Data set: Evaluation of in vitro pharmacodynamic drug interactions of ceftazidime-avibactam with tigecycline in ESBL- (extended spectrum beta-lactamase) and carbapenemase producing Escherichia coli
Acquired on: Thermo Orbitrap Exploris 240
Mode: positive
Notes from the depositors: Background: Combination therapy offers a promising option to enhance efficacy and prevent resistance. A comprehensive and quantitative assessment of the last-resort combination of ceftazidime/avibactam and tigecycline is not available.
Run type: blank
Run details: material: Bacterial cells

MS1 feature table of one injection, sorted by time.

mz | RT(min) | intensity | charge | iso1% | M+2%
175.1188 | 6.48 | 1.1e5 | - | - | -
236.1279 | 6.48 | 3.3e4 | - | - | -
212.1062 | 6.51 | 8.6e4 | - | - | -
73.0759 | 6.51 | 3.3e4 | - | - | -
480.3526 | 6.53 | 6.9e4 | - | - | -
132.1051 | 6.53 | 5.0e4 | - | - | -
173.0741 | 6.53 | 5.0e4 | - | - | -
424.3629 | 6.53 | 4.0e4 | - | - | -
90.0548 | 6.54 | 1.8e6 | - | - | -
151.0963 | 6.54 | 4.0e4 | - | - | -
159.0762 | 6.54 | 3.8e4 | - | - | -
166.0895 | 6.56 | 6.2e4 | - | - | -
131.0490 | 6.56 | 4.1e4 | - | - | -
178.1225 | 6.56 | 3.7e4 | - | - | -
118.0771 | 6.56 | 3.5e4 | - | - | -
282.1446 | 6.57 | 3.7e4 | - | - | -
134.0710 | 6.57 | 3.6e4 | - | - | -
296.1600 | 6.57 | 3.6e4 | - | - | -
269.1494 | 6.59 | 4.3e4 | - | - | -
212.1029 | 6.59 | 3.2e4 | - | - | -
132.0653 | 6.60 | 1.6e6 | - | - | -
306.1533 | 6.60 | 6.8e4 | - | - | -
168.0766 | 6.60 | 3.5e4 | - | - | -
104.0705 | 6.62 | 1.2e6 | - | - | -
126.1007 | 6.62 | 3.7e4 | - | - | -
74.0599 | 6.63 | 6.9e5 | - | - | -
182.1174 | 6.63 | 5.0e4 | - | - | -
144.9820 | 6.63 | 3.2e4 | - | - | -
234.1527 | 6.65 | 4.4e4 | - | - | -
209.1031 | 6.65 | 4.0e4 | - | - | -
570.4566 | 6.65 | 3.4e4 | - | - | -
320.1600 | 6.65 | 3.2e4 | - | - | -
288.1915 | 6.66 | 5.0e4 | - | - | -
305.1494 | 6.66 | 3.2e4 | - | - | -
228.4186 | 6.68 | 5.8e4 | - | - | -
279.1336 | 6.69 | 3.9e4 | - | - | -
113.1072 | 6.71 | 9.1e4 | - | - | -
253.1181 | 6.71 | 4.4e4 | - | - | -
132.1047 | 6.74 | 4.4e4 | - | - | -
394.3524 | 6.74 | 4.1e4 | - | - | -
